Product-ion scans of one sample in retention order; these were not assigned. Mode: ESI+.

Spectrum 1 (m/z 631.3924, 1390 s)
- 105.069/100
- 119.081/7
- 133.083/12
- 147.081/7
- 299.190/7
- 373.210/14
- 454.348/48
- 455.373/6
- 548.324/6
- 629.462/7

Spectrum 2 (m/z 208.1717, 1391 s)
- 96.074/100
- 120.035/11
- 126.085/10
- 136.100/12

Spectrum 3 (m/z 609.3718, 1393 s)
- 103.045/10
- 105.068/100
- 106.073/9
- 133.086/6
- 339.206/5
- 353.207/5
- 369.272/5
- 373.223/10
- 571.358/4
- 607.374/4

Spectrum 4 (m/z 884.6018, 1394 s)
- 322.250/45
- 403.233/46
- 459.237/54
- 513.320/54
- 529.322/48
- 568.327/44
- 621.263/52
- 645.361/100
- 659.363/56
- 683.187/48

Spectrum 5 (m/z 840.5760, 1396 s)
- 107.984/47
- 151.094/39
- 272.033/41
- 291.218/43
- 369.297/71
- 473.292/50
- 487.315/60
- 549.249/47
- 695.505/100
- 824.555/67

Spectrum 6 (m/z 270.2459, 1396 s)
- 98.053/19
- 111.080/20
- 114.084/80
- 116.070/22
- 149.055/30
- 227.226/19
- 236.131/10
- 254.085/47
- 266.228/11
- 270.245/100

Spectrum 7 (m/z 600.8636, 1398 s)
- 105.066/100
- 270.036/29
- 275.153/21
- 285.079/16
- 327.179/17
- 338.262/14
- 373.203/23
- 415.130/24
- 431.070/16
- 599.347/24

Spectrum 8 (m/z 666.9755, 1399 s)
- 143.072/37
- 345.302/63
- 355.265/100
- 356.258/41
- 373.289/45
- 375.249/41
- 427.196/44
- 615.457/63
- 664.438/36
- 665.361/48

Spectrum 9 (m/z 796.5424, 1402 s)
- 95.085/5
- 129.063/6
- 341.152/5
- 430.926/6
- 431.289/6
- 483.318/5
- 595.435/12
- 694.493/14
- 779.511/19
- 796.538/100

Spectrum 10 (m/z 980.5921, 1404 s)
- 105.071/61
- 106.068/12
- 133.085/12
- 325.829/11
- 464.194/13
- 515.268/15
- 516.166/12
- 566.269/13
- 964.603/18
- 980.584/100

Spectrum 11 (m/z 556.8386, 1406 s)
- 103.049/8
- 105.068/100
- 270.030/9
- 277.141/10
- 287.126/14
- 297.141/8
- 301.112/10
- 327.193/8
- 329.187/8
- 510.403/7

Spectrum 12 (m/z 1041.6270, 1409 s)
- 341.239/13
- 360.197/18
- 453.247/11
- 470.269/17
- 471.246/7
- 475.224/15
- 488.275/11
- 601.359/7
- 742.456/8
- 1041.627/100

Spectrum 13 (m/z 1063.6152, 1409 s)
- 105.068/14
- 381.244/12
- 720.479/7
- 742.478/33
- 914.555/10
- 999.615/68
- 1000.619/40
- 1001.638/9
- 1031.170/7
- 1063.613/100

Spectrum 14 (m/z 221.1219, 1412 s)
- 86.056/26
- 91.051/72
- 94.044/30
- 105.069/62
- 106.071/32
- 109.062/52
- 115.050/43
- 117.068/100
- 121.009/12
- 179.108/23

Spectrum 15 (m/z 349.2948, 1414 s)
- 102.123/38
- 105.060/42
- 263.217/36
- 276.107/48
- 289.115/80
- 307.004/100
- 309.810/49
- 330.115/61
- 337.232/39
- 347.248/43

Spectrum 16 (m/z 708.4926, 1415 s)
- 344.261/8
- 367.263/16
- 480.341/13
- 523.467/7
- 593.426/7
- 691.447/21
- 692.461/10
- 692.626/5
- 706.469/5
- 708.490/100

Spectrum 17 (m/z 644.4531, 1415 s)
- 270.030/54
- 337.313/70
- 353.222/47
- 415.247/53
- 501.189/52
- 591.358/43
- 607.346/42
- 625.438/45
- 641.457/55
- 642.497/100

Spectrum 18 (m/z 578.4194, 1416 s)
- 270.026/100
- 300.165/66
- 309.182/71
- 381.338/87
- 427.371/53
- 534.202/75
- 535.212/68
- 547.330/72
- 564.341/58
- 576.343/87

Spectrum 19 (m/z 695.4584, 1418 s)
- 299.252/3
- 344.258/16
- 355.261/5
- 356.255/2
- 381.177/8
- 439.220/2
- 468.343/12
- 581.423/8
- 620.400/3
- 695.455/100

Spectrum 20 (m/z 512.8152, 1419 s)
- 105.062/100
- 136.071/22
- 278.709/26
- 327.273/37
- 339.289/31
- 341.085/24
- 430.170/46
- 461.322/25
- 483.300/22
- 511.295/35

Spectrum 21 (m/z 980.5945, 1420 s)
- 105.068/100
- 106.072/18
- 121.055/6
- 133.086/12
- 373.220/9
- 374.211/4
- 511.344/4
- 963.557/5
- 964.576/11
- 980.592/70

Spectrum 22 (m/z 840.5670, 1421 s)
- 355.231/22
- 385.280/16
- 395.089/15
- 476.185/15
- 483.338/16
- 693.205/16
- 823.566/16
- 824.542/32
- 825.536/26
- 840.568/100

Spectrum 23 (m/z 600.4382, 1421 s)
- 95.079/79
- 210.089/58
- 309.182/56
- 311.302/71
- 317.702/51
- 321.264/55
- 353.216/100
- 372.225/68
- 485.294/75
- 598.436/71

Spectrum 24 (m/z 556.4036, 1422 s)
- 107.095/62
- 270.001/56
- 281.198/59
- 300.273/60
- 332.201/62
- 337.131/59
- 377.235/73
- 397.245/88
- 439.114/67
- 554.564/100

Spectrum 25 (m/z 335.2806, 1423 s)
- 107.092/62
- 119.079/62
- 136.124/56
- 177.082/66
- 262.103/54
- 273.095/56
- 277.093/79
- 292.197/56
- 317.174/100
- 319.067/56

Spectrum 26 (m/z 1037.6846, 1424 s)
- 323.243/34
- 335.238/50
- 353.233/30
- 360.197/84
- 453.242/40
- 488.277/36
- 1019.663/67
- 1020.686/44
- 1021.671/42
- 1037.685/100

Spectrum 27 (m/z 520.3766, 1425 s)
- 105.071/76
- 123.075/52
- 137.058/36
- 270.086/63
- 288.083/100
- 289.098/45
- 300.071/37
- 309.183/47
- 366.165/61
- 419.210/46

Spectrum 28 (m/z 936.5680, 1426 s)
- 105.071/100
- 106.072/59
- 148.119/15
- 275.178/16
- 324.084/16
- 553.161/13
- 830.965/13
- 920.518/17
- 921.560/36
- 922.563/20

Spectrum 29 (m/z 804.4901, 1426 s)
- 105.068/80
- 121.062/8
- 148.078/6
- 373.222/11
- 374.211/8
- 683.391/9
- 787.458/35
- 788.473/43
- 789.464/16
- 804.483/100

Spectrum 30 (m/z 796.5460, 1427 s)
- 133.082/5
- 321.240/4
- 353.214/4
- 447.244/3
- 713.387/4
- 742.495/8
- 779.514/12
- 780.519/17
- 781.489/11
- 796.538/100

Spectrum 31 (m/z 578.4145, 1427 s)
- 265.164/20
- 277.216/34
- 278.221/16
- 447.261/48
- 447.412/16
- 449.254/16
- 559.381/100
- 560.390/62
- 561.405/31
- 576.408/83

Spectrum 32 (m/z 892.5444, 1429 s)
- 105.067/100
- 106.077/20
- 119.078/12
- 133.077/25
- 269.147/17
- 374.211/14
- 423.189/20
- 638.423/12
- 743.465/23
- 877.505/63

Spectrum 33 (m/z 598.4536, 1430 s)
- 265.152/48
- 309.240/37
- 327.191/36
- 415.384/28
- 443.152/28
- 580.396/43
- 581.436/42
- 582.401/32
- 596.290/40
- 598.450/100

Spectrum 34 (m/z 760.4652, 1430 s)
- 105.068/37
- 147.077/5
- 373.214/9
- 639.375/10
- 640.376/5
- 742.535/4
- 743.439/36
- 744.437/24
- 758.524/11
- 760.461/100

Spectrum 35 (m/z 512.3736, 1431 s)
- 105.073/54
- 270.023/55
- 341.305/100
- 353.190/74
- 368.261/48
- 378.266/52
- 385.181/81
- 444.496/47
- 477.294/51
- 510.403/80

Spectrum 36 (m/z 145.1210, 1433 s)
- 112.017/49
- 113.030/100
- 126.037/42

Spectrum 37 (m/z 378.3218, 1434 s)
- 105.039/85
- 109.100/49
- 117.074/55
- 145.121/100
- 204.156/61
- 301.120/54
- 320.127/56
- 341.184/55
- 361.269/74
- 376.241/94

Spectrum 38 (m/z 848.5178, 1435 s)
- 105.069/100
- 106.072/29
- 131.085/10
- 299.262/34
- 374.219/10
- 728.423/11
- 831.486/19
- 832.489/69
- 833.502/25
- 848.518/67

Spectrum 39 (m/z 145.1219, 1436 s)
- 99.022/30
- 112.014/85
- 113.026/100
- 113.862/4
- 115.037/31
- 126.033/21

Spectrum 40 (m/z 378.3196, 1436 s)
- 109.066/39
- 110.020/30
- 134.044/39
- 145.116/64
- 297.149/32
- 308.150/34
- 320.153/100
- 335.223/37
- 341.253/32
- 376.258/33

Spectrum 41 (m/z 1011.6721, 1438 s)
- 327.228/100
- 328.222/33
- 440.311/57
- 441.297/34
- 442.288/13
- 652.462/42
- 653.466/28
- 685.448/56
- 686.450/30
- 1011.668/52

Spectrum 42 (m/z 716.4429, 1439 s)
- 101.059/28
- 105.067/51
- 121.061/9
- 147.084/9
- 373.215/9
- 595.350/22
- 699.423/50
- 700.420/28
- 714.475/15
- 716.442/100

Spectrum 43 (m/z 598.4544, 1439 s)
- 105.068/16
- 115.067/24
- 133.089/15
- 157.120/17
- 158.121/16
- 385.297/14
- 515.313/32
- 581.433/86
- 582.427/42
- 598.449/100

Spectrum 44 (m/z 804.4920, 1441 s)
- 105.068/84
- 106.072/14
- 133.090/6
- 373.216/10
- 683.403/7
- 684.404/11
- 787.463/30
- 788.464/43
- 789.470/15
- 804.491/100

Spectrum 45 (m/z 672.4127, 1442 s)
- 105.067/88
- 121.064/12
- 313.177/13
- 373.215/40
- 447.252/11
- 551.324/66
- 552.323/20
- 655.382/100
- 656.388/41
- 672.409/84

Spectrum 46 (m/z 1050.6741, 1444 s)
- 147.074/7
- 328.186/14
- 351.270/16
- 369.259/8
- 441.275/17
- 464.354/6
- 497.346/9
- 593.385/7
- 595.418/6
- 1050.678/100

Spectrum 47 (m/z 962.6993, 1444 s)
- 95.075/60
- 116.065/60
- 473.274/60
- 542.172/65
- 571.106/64
- 645.296/57
- 693.277/60
- 715.284/56
- 946.669/60
- 962.688/100

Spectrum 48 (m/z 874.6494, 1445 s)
- 113.059/78
- 226.273/100
- 285.232/81
- 293.221/68
- 313.306/66
- 316.144/75
- 379.823/73
- 522.846/66
- 537.280/93
- 858.700/69

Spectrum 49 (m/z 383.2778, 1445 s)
- 97.074/57
- 136.081/84
- 267.186/65
- 269.054/77
- 279.160/56
- 285.246/74
- 310.114/54
- 341.007/59
- 360.131/62
- 381.242/100

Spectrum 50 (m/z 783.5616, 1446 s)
- 298.029/24
- 369.252/59
- 415.292/100
- 426.317/23
- 482.387/40
- 595.438/66
- 694.518/85
- 695.538/41
- 696.513/35
- 767.544/30

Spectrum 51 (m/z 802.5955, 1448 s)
- 105.066/100
- 106.072/16
- 109.098/15
- 133.081/17
- 397.227/15
- 537.469/15
- 734.497/15
- 786.565/26
- 787.453/68
- 788.462/15

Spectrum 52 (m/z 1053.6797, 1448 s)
- 351.228/47
- 369.238/100
- 441.273/30
- 464.307/36
- 482.319/73
- 685.447/45
- 694.473/56
- 695.476/31
- 1035.669/26
- 1053.679/73

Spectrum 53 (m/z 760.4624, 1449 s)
- 103.053/5
- 105.069/48
- 106.073/6
- 121.062/5
- 639.376/19
- 640.374/10
- 743.436/41
- 744.442/25
- 758.560/6
- 760.459/100

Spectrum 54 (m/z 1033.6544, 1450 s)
- 717.483/2
- 718.493/1
- 789.472/10
- 790.476/4
- 791.494/1
- 807.481/1
- 920.568/7
- 921.570/4
- 922.580/1
- 1033.652/100

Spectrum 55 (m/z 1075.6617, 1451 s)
- 557.303/7
- 691.459/13
- 831.465/13
- 905.490/14
- 921.454/26
- 922.468/10
- 923.416/6
- 1056.635/8
- 1073.667/16
- 1075.661/100

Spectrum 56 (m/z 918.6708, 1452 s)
- 264.104/47
- 289.162/100
- 303.130/96
- 465.129/53
- 503.100/60
- 561.497/58
- 581.040/60
- 674.354/56
- 833.330/54
- 885.652/54

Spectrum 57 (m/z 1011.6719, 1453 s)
- 327.227/100
- 328.221/30
- 440.311/57
- 441.294/29
- 553.394/16
- 652.463/50
- 653.466/28
- 685.449/67
- 686.450/35
- 1011.666/59

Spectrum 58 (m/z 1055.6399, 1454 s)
- 557.300/4
- 583.326/6
- 685.458/3
- 691.482/7
- 692.478/3
- 811.461/4
- 900.500/3
- 1033.652/6
- 1037.634/7
- 1055.635/100

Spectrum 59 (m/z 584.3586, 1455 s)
- 105.068/69
- 283.251/9
- 359.204/51
- 360.214/15
- 463.268/100
- 464.272/31
- 567.322/39
- 568.345/23
- 581.388/16
- 582.363/24

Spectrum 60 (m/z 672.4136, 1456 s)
- 105.069/100
- 106.072/10
- 313.174/9
- 373.209/19
- 551.322/87
- 552.326/36
- 655.382/81
- 656.383/37
- 657.400/11
- 672.410/77

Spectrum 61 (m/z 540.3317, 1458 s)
- 105.069/94
- 112.080/18
- 133.082/14
- 292.051/22
- 315.179/100
- 316.185/16
- 399.247/17
- 419.244/77
- 537.347/25
- 538.355/40

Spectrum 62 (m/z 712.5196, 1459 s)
- 299.258/35
- 355.259/90
- 358.269/75
- 421.228/49
- 468.341/100
- 523.479/85
- 524.465/29
- 581.421/74
- 709.487/60
- 710.477/46

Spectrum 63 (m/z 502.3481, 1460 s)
- 105.086/51
- 107.049/50
- 133.079/58
- 144.086/71
- 289.205/88
- 365.104/54
- 483.308/74
- 483.994/54
- 484.348/50
- 500.370/100

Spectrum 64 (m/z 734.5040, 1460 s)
- 133.084/5
- 270.043/5
- 377.247/10
- 421.232/7
- 437.242/8
- 508.345/16
- 621.420/21
- 732.280/5
- 732.526/9
- 734.505/100

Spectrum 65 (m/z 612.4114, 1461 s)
- 273.217/63
- 291.223/74
- 310.175/58
- 321.201/53
- 335.262/100
- 343.221/67
- 415.281/57
- 483.378/53
- 610.308/63
- 612.404/62

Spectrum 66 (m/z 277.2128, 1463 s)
- 102.084/72
- 105.061/58
- 109.014/92
- 115.057/94
- 120.147/34
- 121.102/74
- 130.059/100
- 149.115/78

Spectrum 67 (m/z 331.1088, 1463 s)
- 103.055/10
- 105.028/6
- 106.064/5
- 115.059/4
- 129.035/4
- 131.045/9
- 146.055/4
- 303.105/7
- 304.116/4
- 331.109/100

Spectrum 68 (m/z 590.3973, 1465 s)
- 121.059/53
- 291.226/100
- 299.191/65
- 335.244/58
- 353.202/47
- 447.225/50
- 534.323/54
- 571.362/63
- 572.378/63
- 588.393/80

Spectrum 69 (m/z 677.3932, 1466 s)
- 105.070/50
- 327.081/41
- 353.216/31
- 397.295/43
- 533.276/32
- 537.485/49
- 659.431/100
- 660.421/90
- 662.408/50
- 663.442/38

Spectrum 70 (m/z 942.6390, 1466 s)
- 262.052/86
- 334.122/82
- 342.210/98
- 352.911/82
- 436.220/90
- 444.291/78
- 518.893/80
- 699.372/88
- 839.369/84
- 856.971/100

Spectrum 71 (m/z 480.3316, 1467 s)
- 89.055/50
- 105.063/47
- 156.956/46
- 270.034/54
- 291.226/55
- 388.416/100
- 425.210/41
- 426.160/49
- 459.280/41
- 478.268/56

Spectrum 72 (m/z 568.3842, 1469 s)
- 110.058/60
- 133.083/100
- 270.030/73
- 291.234/91
- 292.236/78
- 309.189/50
- 371.213/51
- 397.215/55
- 503.322/64
- 527.294/51

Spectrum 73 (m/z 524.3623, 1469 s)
- 261.049/55
- 270.045/59
- 280.191/51
- 291.222/69
- 335.256/92
- 385.210/65
- 387.303/56
- 471.255/61
- 522.319/100
- 522.503/93

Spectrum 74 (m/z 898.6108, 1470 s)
- 271.141/78
- 281.206/74
- 307.978/76
- 385.150/70
- 397.244/74
- 480.195/70
- 584.233/100
- 589.151/69
- 640.383/69
- 765.243/80

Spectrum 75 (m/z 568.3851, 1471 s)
- 121.069/16
- 133.095/27
- 270.029/38
- 291.231/100
- 299.256/13
- 309.183/24
- 353.227/19
- 397.242/20
- 535.333/18
- 566.402/20

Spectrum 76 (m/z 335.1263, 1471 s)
- 109.067/10
- 148.078/7
- 171.066/9
- 255.086/9
- 277.215/32
- 287.099/11
- 295.163/7
- 299.199/9
- 301.155/7
- 335.123/100

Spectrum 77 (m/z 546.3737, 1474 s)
- 103.052/52
- 105.066/51
- 121.065/63
- 265.166/50
- 291.230/100
- 292.239/52
- 309.189/64
- 335.253/74
- 403.236/55
- 527.359/65

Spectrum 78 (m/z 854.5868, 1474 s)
- 121.063/51
- 291.221/33
- 292.224/60
- 308.207/30
- 403.920/31
- 433.229/30
- 530.298/33
- 561.871/30
- 838.561/100
- 839.588/38

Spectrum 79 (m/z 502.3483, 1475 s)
- 121.062/3
- 133.076/3
- 291.228/13
- 299.183/6
- 397.232/4
- 482.383/14
- 483.375/6
- 500.392/100

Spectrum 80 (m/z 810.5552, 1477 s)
- 319.122/9
- 329.147/8
- 338.102/8
- 381.227/8
- 423.304/14
- 433.228/12
- 686.624/10
- 794.540/23
- 796.550/9
- 810.560/100

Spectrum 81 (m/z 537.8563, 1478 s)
- 105.066/76
- 136.051/36
- 291.226/52
- 315.187/100
- 353.243/60
- 371.247/53
- 375.231/39
- 419.240/81
- 500.302/41
- 523.303/41

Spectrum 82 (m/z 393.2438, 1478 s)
- 105.027/100
- 109.100/49
- 121.034/54
- 135.103/53
- 296.208/53
- 307.151/49
- 356.298/51
- 364.236/53
- 374.829/61
- 378.064/51

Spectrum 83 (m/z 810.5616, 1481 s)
- 133.093/6
- 147.076/7
- 291.228/8
- 292.236/5
- 335.257/5
- 433.244/4
- 793.512/22
- 794.549/20
- 795.557/7
- 810.565/100

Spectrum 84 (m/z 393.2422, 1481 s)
- 105.039/100
- 189.008/53
- 261.089/54
- 267.110/72
- 298.178/55
- 300.130/59
- 307.074/57
- 312.082/63
- 331.006/61
- 357.301/71

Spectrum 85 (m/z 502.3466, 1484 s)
- 91.053/22
- 103.047/20
- 121.066/38
- 133.087/22
- 289.216/28
- 291.236/100
- 353.211/14
- 359.218/14
- 484.314/16
- 500.395/31

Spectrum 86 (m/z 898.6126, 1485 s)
- 130.040/37
- 289.211/37
- 400.204/32
- 413.164/47
- 443.169/38
- 524.153/34
- 756.497/33
- 765.339/44
- 768.432/34
- 883.579/100

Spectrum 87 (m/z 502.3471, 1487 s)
- 93.070/12
- 103.052/23
- 121.064/48
- 133.087/38
- 273.219/10
- 291.232/100
- 292.238/19
- 317.243/12
- 335.252/23
- 353.222/9

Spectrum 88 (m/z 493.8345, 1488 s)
- 91.046/45
- 130.045/45
- 267.157/31
- 291.227/100
- 292.226/47
- 360.331/37
- 361.159/41
- 439.363/45
- 479.510/39
- 492.299/39

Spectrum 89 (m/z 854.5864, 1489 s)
- 121.062/20
- 291.228/32
- 292.230/14
- 470.344/9
- 572.745/9
- 757.540/8
- 838.568/64
- 839.562/9
- 840.575/9
- 854.585/100

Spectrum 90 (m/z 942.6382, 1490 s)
- 123.123/34
- 133.080/100
- 291.228/62
- 292.245/45
- 305.953/31
- 343.143/31
- 860.539/43
- 926.627/62
- 927.620/49
- 942.633/38

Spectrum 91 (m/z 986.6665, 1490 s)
- 121.062/7
- 133.082/9
- 135.078/5
- 247.210/4
- 291.235/22
- 292.239/9
- 734.515/4
- 969.629/8
- 970.629/13
- 986.663/100

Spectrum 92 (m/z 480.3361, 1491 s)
- 91.051/20
- 103.049/12
- 105.066/12
- 107.083/15
- 121.066/49
- 133.083/25
- 273.224/13
- 291.230/100
- 335.263/19
- 353.219/20

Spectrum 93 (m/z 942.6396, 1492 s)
- 121.067/35
- 131.076/19
- 133.082/26
- 135.083/34
- 273.231/30
- 291.232/100
- 292.236/62
- 756.472/20
- 926.634/27
- 927.626/64

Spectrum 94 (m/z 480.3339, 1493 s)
- 91.049/20
- 93.066/16
- 103.051/33
- 121.063/68
- 133.084/44
- 291.234/100
- 309.186/19
- 335.259/19
- 353.218/20
- 459.281/34

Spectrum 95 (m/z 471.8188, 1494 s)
- 107.083/51
- 121.059/52
- 291.228/59
- 292.232/79
- 301.142/56
- 302.133/100
- 317.909/45
- 355.140/58
- 357.132/44
- 359.209/43

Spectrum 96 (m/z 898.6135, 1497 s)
- 107.051/20
- 122.065/37
- 292.225/44
- 603.920/19
- 750.970/21
- 756.462/22
- 882.572/41
- 883.567/100
- 884.592/51
- 885.556/22

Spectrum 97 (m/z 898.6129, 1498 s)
- 121.063/45
- 134.099/26
- 291.224/28
- 292.241/53
- 343.126/28
- 344.143/36
- 441.270/30
- 882.591/100
- 883.606/100
- 884.592/85

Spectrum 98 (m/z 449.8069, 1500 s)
- 105.076/78
- 109.075/100
- 150.022/68
- 232.052/66
- 266.085/72
- 283.223/77
- 291.225/86
- 301.219/68
- 394.287/81
- 407.211/81

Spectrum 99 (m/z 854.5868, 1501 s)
- 121.064/7
- 133.083/10
- 274.225/4
- 291.228/14
- 292.229/13
- 837.557/12
- 838.566/62
- 839.576/31
- 840.567/9
- 854.584/100

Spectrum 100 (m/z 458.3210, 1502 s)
- 91.051/17
- 93.065/15
- 103.050/47
- 121.062/56
- 133.086/27
- 291.234/100
- 315.172/27
- 335.257/37
- 415.249/15
- 439.312/17

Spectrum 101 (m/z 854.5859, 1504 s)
- 121.067/12
- 133.085/17
- 291.231/11
- 292.233/15
- 397.238/6
- 441.265/7
- 837.553/17
- 838.558/100
- 839.565/31
- 854.585/96

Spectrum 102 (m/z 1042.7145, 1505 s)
- 341.243/83
- 441.271/24
- 454.326/75
- 455.327/21
- 567.410/19
- 666.478/21
- 685.450/40
- 1025.683/100
- 1026.686/64
- 1027.690/25

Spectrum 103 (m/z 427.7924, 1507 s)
- 122.067/41
- 262.129/39
- 288.142/55
- 291.228/100
- 313.054/36
- 334.232/36
- 343.122/39
- 355.360/46
- 373.279/56
- 394.303/38

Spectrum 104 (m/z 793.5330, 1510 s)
- 291.233/100
- 293.223/31
- 335.251/71
- 336.270/27
- 353.199/49
- 443.289/32
- 529.317/28
- 604.542/82
- 605.539/41
- 793.541/95

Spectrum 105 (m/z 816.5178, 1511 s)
- 106.106/3
- 267.145/3
- 274.142/3
- 352.235/3
- 445.251/3
- 497.131/3
- 730.425/3
- 731.404/8
- 783.348/3
- 816.519/100

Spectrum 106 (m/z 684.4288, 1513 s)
- 111.061/54
- 287.141/71
- 291.724/44
- 332.071/43
- 397.330/49
- 589.419/47
- 597.328/51
- 665.445/76
- 669.511/58
- 681.468/100

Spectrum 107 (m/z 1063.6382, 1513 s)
- 365.226/4
- 383.253/5
- 496.324/4
- 705.472/4
- 708.473/7
- 819.456/5
- 820.460/5
- 950.538/4
- 1047.680/6
- 1063.639/100

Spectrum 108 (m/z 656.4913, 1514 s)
- 129.088/8
- 264.046/9
- 273.202/12
- 331.241/8
- 588.309/9
- 639.477/17
- 641.461/8
- 653.527/10
- 654.375/8
- 656.488/100

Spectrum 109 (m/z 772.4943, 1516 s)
- 101.056/10
- 375.185/1
- 436.218/1
- 507.296/1
- 603.518/2
- 685.402/1
- 686.377/4
- 687.385/3
- 757.533/1
- 772.488/100

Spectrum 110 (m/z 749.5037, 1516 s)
- 273.212/7
- 291.238/22
- 292.234/15
- 300.885/8
- 309.197/11
- 335.257/28
- 353.211/11
- 624.360/6
- 747.455/8
- 749.499/100

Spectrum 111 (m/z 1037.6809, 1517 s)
- 341.241/66
- 353.244/100
- 441.265/48
- 454.324/44
- 466.327/39
- 467.324/31
- 678.469/30
- 685.454/69
- 1025.682/83
- 1037.692/75

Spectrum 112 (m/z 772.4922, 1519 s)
- 101.055/4
- 391.208/1
- 420.229/1
- 507.287/1
- 603.531/1
- 685.373/2
- 686.386/2
- 687.369/1
- 757.508/1
- 772.489/100

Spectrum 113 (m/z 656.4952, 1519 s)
- 118.089/17
- 304.691/17
- 309.238/21
- 331.258/20
- 343.138/17
- 465.343/34
- 479.292/17
- 639.455/100
- 640.494/43
- 654.515/23

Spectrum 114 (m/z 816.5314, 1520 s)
- 260.164/54
- 267.115/49
- 286.245/40
- 310.228/40
- 332.165/41
- 367.352/49
- 375.189/100
- 392.200/46
- 430.159/71
- 523.476/41

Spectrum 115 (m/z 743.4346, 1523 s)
- 297.064/1
- 505.221/1
- 551.495/1
- 610.251/1
- 741.439/3
- 743.434/100

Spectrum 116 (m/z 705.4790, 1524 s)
- 273.219/15
- 291.230/63
- 292.229/14
- 317.247/11
- 335.257/37
- 336.256/9
- 353.226/12
- 485.282/9
- 579.343/19
- 705.476/100

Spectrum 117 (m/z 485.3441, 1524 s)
- 149.060/64
- 170.100/57
- 276.160/51
- 291.225/76
- 299.258/100
- 311.269/53
- 383.278/64
- 398.188/52
- 408.305/57
- 467.304/53

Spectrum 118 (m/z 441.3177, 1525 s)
- 121.065/60
- 291.241/100
- 296.085/54
- 315.189/58
- 326.989/81
- 341.313/58
- 344.290/58
- 394.298/57
- 425.238/69
- 427.327/61

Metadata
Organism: Bacillus
Mass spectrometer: micrOTOF-Q II
Study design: Marine bacteria isolates were grown in A1 liquid medium and extracted with ethyl acetate for molecular networking. Isolates are annotated with insecticidal and cytotoxic activity and origin.
Method: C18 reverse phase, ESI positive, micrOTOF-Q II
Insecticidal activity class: C
Setting: marine, Antarctica
Material: bacterial culture extract
Extract: ethyl acetate
Medium: A1 liquid medium
Study: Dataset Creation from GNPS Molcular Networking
